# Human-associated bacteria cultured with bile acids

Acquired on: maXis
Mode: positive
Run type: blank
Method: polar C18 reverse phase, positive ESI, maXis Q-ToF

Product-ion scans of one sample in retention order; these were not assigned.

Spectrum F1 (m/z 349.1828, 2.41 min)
ProductMz	Relative
349.1866	999
315.0430	127
82.0273	116
291.7917	111
120.9799	109
136.0608	105
102.9460	103
236.8575	98
208.8681	96
247.0396	90
334.0819	87
338.9452	87
118.9302	85
99.9857	81
287.8647	81
127.9561	79
158.9225	79
163.0014	79

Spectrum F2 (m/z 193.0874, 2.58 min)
ProductMz	Relative
135.0431	999
107.0502	526
108.0520	222
128.9859	151
85.9476	105
172.9441	105
186.9342	91
154.9366	86
95.0486	84
107.9291	84
119.0883	84
136.0514	84
171.0119	67
188.9116	50

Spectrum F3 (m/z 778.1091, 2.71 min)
ProductMz	Relative
157.0831	999
729.2743	111
584.6896	89
570.7495	79
430.9660	75
526.1999	75
622.0430	75
286.9529	71
565.8034	67
555.7711	65
475.0072	63
569.9038	61
735.9702	61
228.1327	59
372.8177	50
558.8179	50
681.0478	50
318.0925	40

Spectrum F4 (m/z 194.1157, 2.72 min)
ProductMz	Relative
135.0451	999
107.0486	547
136.0481	111
170.9096	101
108.0523	93
84.9616	82
172.9546	77
82.9864	70
90.9040	70
137.0705	69
126.1278	67
133.0562	64
130.9653	63
154.0207	60
95.0485	58
108.9133	58
161.9885	55
154.9446	52

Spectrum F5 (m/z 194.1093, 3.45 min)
ProductMz	Relative
107.0492	999
135.0451	740
84.9604	106
105.0749	90
108.0507	80
116.9646	75
119.0525	73
123.9697	71
174.9936	71
150.0450	65
99.0061	62
113.9648	60
170.9138	60
118.9217	55
174.0033	52
134.9250	51
173.0554	49
150.9387	45

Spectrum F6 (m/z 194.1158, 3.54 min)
ProductMz	Relative
135.0450	999
107.0491	989
108.0509	147
174.0813	100
152.0051	82
154.9965	80
90.9453	74
111.0542	72
194.1198	64
192.1008	62
84.9580	60
151.9753	60
133.9276	59
125.9403	55
159.0776	54
175.9200	45
134.8993	42

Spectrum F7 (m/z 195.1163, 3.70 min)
ProductMz	Relative
135.0435	999
107.0499	362
91.0552	146
136.0470	94
154.9501	88
148.9106	75
101.9655	68
118.9196	59
137.0760	59
156.9630	56
98.0593	55
151.1022	53
123.1143	49
125.0373	48
108.9085	46
76.9256	43
177.1060	43
148.8907	42

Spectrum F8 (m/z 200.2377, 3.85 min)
ProductMz	Relative
200.2389	999
116.1430	291
176.9820	72
174.9802	66
113.9868	58
128.9515	47
165.0258	47
101.9495	46
151.9746	45
117.1476	42
158.9699	42
140.9648	35
154.1194	35
158.9234	35
129.9524	31
88.0735	30
137.9673	30
157.9650	30

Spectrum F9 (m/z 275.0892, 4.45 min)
ProductMz	Relative
88.0772	999
256.2649	647
106.0844	589
99.9879	539
84.9593	482
257.2749	439
142.9703	359
188.9690	345
212.9373	338
102.0927	324
86.0617	302
230.2417	302
232.1232	295
105.0670	288
207.8758	280
117.9970	273
152.9456	273
273.1655	273

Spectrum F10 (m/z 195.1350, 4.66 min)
ProductMz	Relative
135.0446	999
107.0483	642
136.0471	323
77.0068	134
118.9412	80
79.0539	77
99.9245	77
100.9917	73
109.9545	60
118.9264	60
84.9596	58
138.0905	45
193.1555	43
151.9385	39

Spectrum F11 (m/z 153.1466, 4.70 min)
ProductMz	Relative
85.9405	999
131.0024	981
129.9792	596
108.0814	578
115.9560	578
116.0571	578
125.0967	543
113.9614	508

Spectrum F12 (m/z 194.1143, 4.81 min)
ProductMz	Relative
135.0432	999
107.0507	608
136.9224	85
85.0776	83
138.0687	70
98.9853	68
137.0524	68
128.0038	63
90.9029	55

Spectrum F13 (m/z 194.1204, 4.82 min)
ProductMz	Relative
135.0449	999
107.0498	613
194.1169	187
176.0767	68
148.1144	62
93.0813	58
148.9751	58
108.0552	56
121.0303	52
125.9387	51
137.0495	50
147.0835	50
190.9660	47
145.0145	46
136.9382	45
91.0537	41
136.0491	39
140.9476	39

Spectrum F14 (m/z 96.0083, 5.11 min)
ProductMz	Relative
90.9480	999
81.9382	934
87.0029	475
79.9424	375
77.9995	230
92.0485	195
81.0545	140

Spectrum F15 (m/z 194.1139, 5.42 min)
ProductMz	Relative
135.0438	999
107.0492	538
136.0439	168
109.9906	88
192.1830	74
92.9058	70
98.0585	62
149.0493	49
166.1241	40
80.9480	39
161.9722	33

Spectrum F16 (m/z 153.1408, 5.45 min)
ProductMz	Relative
153.1372	999
96.0783	207
84.9554	184
116.9961	121
113.9618	102
102.9516	98
125.1096	98
98.0827	95
107.0488	95
111.0910	88
80.0537	79
121.0868	70
94.9031	68
118.9200	65

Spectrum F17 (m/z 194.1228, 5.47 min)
ProductMz	Relative
135.0439	999
107.0507	459
126.9733	110
183.9113	83
108.0526	75
170.9046	70
99.9877	61
181.9202	45
176.0694	42
153.0244	37

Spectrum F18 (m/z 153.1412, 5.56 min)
ProductMz	Relative
153.1389	999
125.1091	165
124.1003	107
137.0658	105
111.0915	103
110.0296	99
97.0094	90
131.9759	71
117.9374	54

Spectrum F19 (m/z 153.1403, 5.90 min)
ProductMz	Relative
153.1387	999
96.0818	146
98.0838	84
112.9552	80
126.1098	77
124.0731	71
144.0418	61
116.0059	54

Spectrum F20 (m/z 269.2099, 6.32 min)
ProductMz	Relative
186.2197	999
186.1131	158
79.0535	116
254.0325	111
197.0957	109
231.0731	101
135.0008	96
155.9685	93
149.0960	91
187.2330	62

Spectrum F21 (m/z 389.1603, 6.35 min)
ProductMz	Relative
247.0458	999
229.0360	539
211.0274	369
91.0544	367
323.0770	367
287.0548	353
248.0458	309
305.0695	287
324.0772	264
306.0701	165
249.0419	160
212.0200	120
172.9946	103
269.0438	98
307.0527	92
271.0259	85
152.0039	75
117.9638	72

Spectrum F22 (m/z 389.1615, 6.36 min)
ProductMz	Relative
247.0465	999
211.0280	466
229.0346	355
323.0757	323
91.0549	284
287.0568	249
230.0376	226
305.0681	189
212.0299	132
248.0618	124
324.0786	122
118.9710	115
326.0785	106
325.0736	101
208.0967	94
111.0119	92
229.0658	88
271.0247	85

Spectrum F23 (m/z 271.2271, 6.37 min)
ProductMz	Relative
186.2214	999
187.2240	288
102.1286	260
200.8745	226
116.9662	209
118.9300	209
82.9477	198
120.0847	181
151.1106	181
134.9702	169

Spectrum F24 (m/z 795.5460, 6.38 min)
ProductMz	Relative
795.5449	999
184.0719	226
226.9515	163
445.2283	163
390.8731	158
590.3779	145
437.2108	127
377.2496	122
176.9440	117
478.2120	117
270.9315	107
632.1514	94
363.9174	92
522.8145	92
598.8745	92
679.7793	89
725.0718	89
370.8519	86

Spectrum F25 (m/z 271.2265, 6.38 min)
ProductMz	Relative
186.2189	999
268.3220	604
218.8640	592
184.2065	580
123.1162	555
102.1259	506
135.0793	407

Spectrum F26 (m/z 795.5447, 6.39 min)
ProductMz	Relative
795.5469	999
158.9648	202
90.9767	142
226.9512	140
598.8682	138
617.3213	122
573.1628	113
252.9790	108
262.9329	94
324.0054	92
469.9449	90
392.8881	87
226.9053	85
592.8261	85
204.0853	83
390.8752	83
549.0752	83
253.9725	78

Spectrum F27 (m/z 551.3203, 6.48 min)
ProductMz	Relative
551.3246	999
90.9756	269
173.1351	153
265.8834	119
98.0331	116
115.9647	114
120.9868	111
448.2621	109
481.2171	109
207.1405	106
178.0007	93
148.9506	88
300.1220	88
328.8279	85
135.0012	83
210.9781	83
548.3729	72
149.0938	65

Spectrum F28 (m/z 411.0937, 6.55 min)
ProductMz	Relative
411.0938	999
265.1170	55
144.9794	48
407.0338	39
174.9678	33
365.0300	31
95.0837	30
90.9770	28
407.7236	18

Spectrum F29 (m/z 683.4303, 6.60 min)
ProductMz	Relative
683.4313	999
411.1105	107
274.1584	105
612.9828	82
406.2748	80
680.4611	79
272.8723	71
343.1836	71
200.9518	69
471.0670	67
272.9492	66
128.9481	62
226.9483	61
356.2768	61
288.9007	59
297.0435	59
455.7290	56
681.3487	56

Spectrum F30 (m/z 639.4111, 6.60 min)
ProductMz	Relative
639.4088	999
226.9509	117
200.9529	90
554.3301	63
206.8926	57
313.9585	53
415.1962	47
216.9297	44
635.8876	44
254.8794	38
320.8217	37
480.9521	34
213.0122	33
284.9058	30

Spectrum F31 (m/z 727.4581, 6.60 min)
ProductMz	Relative
727.4574	999
667.4800	243
226.9538	209
542.5029	178
666.4851	163
642.9749	147
184.8862	134
200.9534	134
254.8997	134
543.4854	132
246.1104	126
588.2033	119
456.8495	108
524.8802	108
542.6044	106
536.3625	103
567.1486	103
389.8692	98

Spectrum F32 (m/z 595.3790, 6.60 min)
ProductMz	Relative
595.3810	999
252.8738	149
321.8621	129
128.9530	111
433.2702	111
264.9307	107
264.2763	97
393.2275	95
593.2923	89
90.9765	85
312.3251	77
461.2275	71
320.2366	69
355.0654	69
414.2706	65
349.7931	63
342.9635	61
209.0124	59

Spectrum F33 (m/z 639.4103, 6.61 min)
ProductMz	Relative
639.4070	999
200.9512	155
318.8505	72
269.0051	68
607.3871	62
378.8211	60
90.9736	49
174.9489	48
158.9649	47
317.2055	47
184.8915	44
210.9574	44
573.3979	44
256.0132	43
238.9285	42
244.8408	42
278.8202	42
303.1603	42

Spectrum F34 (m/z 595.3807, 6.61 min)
ProductMz	Relative
595.3834	999
200.9518	155
252.8753	154
184.8914	81
179.0681	66
254.9052	60
264.9261	53
146.0777	52
155.0659	51
509.2646	51
571.9867	50
244.1306	49
389.1870	48
592.3361	47
347.1749	44
128.9521	43
198.1255	43
376.0338	43

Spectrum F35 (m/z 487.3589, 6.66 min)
ProductMz	Relative
487.3600	999
485.3442	125
484.4661	96
485.4685	70
379.1642	51
82.9431	45
88.0764	45
90.9731	41
125.0473	38
286.8198	38
228.2263	37
312.3016	35
246.2412	34
256.2809	26

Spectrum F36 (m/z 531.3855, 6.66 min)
ProductMz	Relative
531.3844	999
529.3640	119
497.8377	61
200.9513	57
90.9800	55
144.0469	54
415.8782	54
158.9635	53
272.9530	53
193.9400	52
355.2855	51
528.3416	44
226.9507	40
323.1680	35
454.0432	34
529.3030	34
161.1745	31
174.1221	31

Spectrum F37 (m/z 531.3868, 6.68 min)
ProductMz	Relative
531.3878	999
190.9313	27
529.3733	24
329.8940	23
230.9361	20
327.0555	19
292.8647	19
435.1717	19
468.7219	19
213.0027	18
385.2769	17
138.9793	16
283.2551	16
391.3655	16
226.9495	16
393.1859	15
432.2766	15
377.1798	15

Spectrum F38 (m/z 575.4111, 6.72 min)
ProductMz	Relative
575.4151	999
174.9527	35
175.0349	33
184.8895	28
268.9437	23
573.4147	23
252.8775	21
312.8491	21
345.0009	20
389.1716	20
509.3090	20
302.9098	19
286.8440	17
415.1424	17
543.1820	17
90.9789	16
158.9641	15
164.0702	15

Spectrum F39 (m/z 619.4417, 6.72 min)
ProductMz	Relative
619.4385	999
540.0056	598
477.9870	306
558.0178	284
475.9926	211
393.9686	184
455.9857	175
541.0150	102
309.9535	100
413.9726	91
289.9440	69
269.9313	68
415.9710	67
125.9874	57
269.9974	57
329.9650	57
333.9480	54
346.7876	54

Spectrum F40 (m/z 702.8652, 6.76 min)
ProductMz	Relative
226.9510	999
184.0751	635
158.9634	297
362.9290	164
90.9762	138
430.9226	106
200.9573	95
160.9761	88
318.2112	84
294.8641	75
124.9969	74
227.9962	72
228.9491	71
164.1187	67
570.8376	67
338.8587	64
474.7480	64
568.8459	63

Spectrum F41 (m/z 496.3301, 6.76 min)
ProductMz	Relative
226.9500	999
158.9662	564
90.9762	400
496.3286	148
273.0164	66
345.2266	61
313.0008	60
452.5223	57
363.2082	54
132.0060	52
455.2354	52
84.0567	51
480.4675	51
294.8591	46
413.2782	46
133.0868	45
493.2307	40
453.2689	35

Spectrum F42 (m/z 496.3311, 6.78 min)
ProductMz	Relative
158.9640	999
226.9507	872
90.9774	567
496.3307	488
227.9538	133
159.9627	68
311.2862	67
140.0698	63
331.2245	62
334.0463	60
250.8794	52
434.4405	52
160.9667	49
430.2155	45
493.2155	44
245.1556	43
292.0659	43
140.9023	42

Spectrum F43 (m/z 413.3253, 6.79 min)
ProductMz	Relative
413.3238	999
411.2799	139
167.0834	128
138.9061	99
372.9678	86
343.2320	79
411.3101	79
169.0369	77
171.0603	53
170.8909	46

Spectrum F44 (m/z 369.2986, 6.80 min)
ProductMz	Relative
369.2973	999
184.8883	354
254.8810	143
299.0689	122
225.0439	112
267.0084	97
255.1451	94
136.9629	92
81.0690	82
285.0124	79
185.8945	69
367.2478	66
114.0883	51

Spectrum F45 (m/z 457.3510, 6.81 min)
ProductMz	Relative
457.3479	999
184.8882	417
346.7937	122
252.8721	89
283.2642	63
201.0104	61
322.9774	60
454.3997	58
212.1983	56
273.1518	56
254.9028	52
320.1052	51
320.9798	48
423.2455	47
120.9869	46
368.3821	44
455.4538	39
455.3391	38

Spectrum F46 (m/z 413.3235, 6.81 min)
ProductMz	Relative
413.3232	999
119.0849	108
165.1693	64
311.2947	63
411.2756	61
246.1010	55
87.0564	52
90.9752	51
175.0949	51
300.8003	50
121.1001	47
165.0592	38
411.3155	38
144.9257	27

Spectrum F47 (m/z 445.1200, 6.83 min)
ProductMz	Relative
443.3317	999
295.1740	104
315.9957	89
198.9986	87
167.9918	78
260.8907	75
275.1010	75
359.0294	75
360.0264	71
409.3022	66
90.9769	64
175.9559	64
184.8902	64
293.1341	64
128.9548	60
142.0607	51
243.0180	47
443.2631	42

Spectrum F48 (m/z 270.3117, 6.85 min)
ProductMz	Relative
270.3153	999
186.2228	233
102.1296	61
132.9921	46
161.9832	45
189.9990	36
111.0760	31
184.2057	30
187.1499	30
241.0440	29
87.0787	25
124.0911	25
158.1839	24
202.1336	22
144.8317	22
187.2220	22

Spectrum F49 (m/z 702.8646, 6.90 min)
ProductMz	Relative
226.9533	999
184.0733	235
158.9641	216
362.9226	105
294.9387	81
90.9732	68
498.9005	57
200.9495	53
227.9552	52
294.8632	38
184.1191	37
185.0807	37
416.2696	35
108.0610	31
578.9783	30
361.1852	29
421.1845	29
430.9162	27

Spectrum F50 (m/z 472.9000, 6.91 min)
ProductMz	Relative
471.3272	999
200.9516	540
262.0427	99
291.1461	95
103.0204	92
392.7780	89
339.0452	80
217.1184	75
236.1387	70
224.8812	67
457.3354	65
343.1012	64
228.9972	62
258.0804	54
471.2751	52
383.2845	37
158.9639	35

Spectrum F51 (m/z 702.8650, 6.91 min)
ProductMz	Relative
226.9513	999
184.0734	290
158.9620	261
362.9262	144
90.9744	51
227.9534	38
572.8711	38
176.9791	36
294.9375	36
268.1212	35
371.1524	30
336.9270	29
151.0748	27
430.9177	27
404.9052	26
480.2194	24
362.8452	24
295.9442	23

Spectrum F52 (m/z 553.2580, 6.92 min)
ProductMz	Relative
553.2562	999
419.1851	209
90.9765	190
216.9212	135
422.1708	116
367.2103	111
550.6284	108
75.0261	84
550.5303	80
200.9474	79
264.9250	71
277.1437	68
123.0388	66
261.1082	66
80.9469	64
151.0363	61
377.3183	61
517.2820	61

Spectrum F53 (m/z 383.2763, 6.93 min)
ProductMz	Relative
383.2764	999
252.9859	109
239.1287	92
94.0281	88
221.9263	79
381.3006	79
323.2515	56
128.9547	55
203.8997	53
174.9864	51
380.9270	51

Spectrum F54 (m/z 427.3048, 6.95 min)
ProductMz	Relative
158.9639	999
427.3040	883
90.9771	678
425.2895	605
226.9518	347
186.8929	108
157.9208	81
128.9534	68
200.9548	66
184.8927	63
357.1519	62
200.2008	54
271.1665	50
91.9783	48
267.1555	48
311.2927	48
354.2538	47
316.1466	45

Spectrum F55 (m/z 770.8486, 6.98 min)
ProductMz	Relative
226.9512	999
158.9645	223
362.9309	147
430.9125	127
90.9774	102
184.0751	59
226.8775	47
290.2978	46
291.9279	37
276.9667	34
401.2625	34
566.8876	34
627.5933	32
283.2648	31
289.8967	31
336.9285	30
382.8303	30
148.9576	29
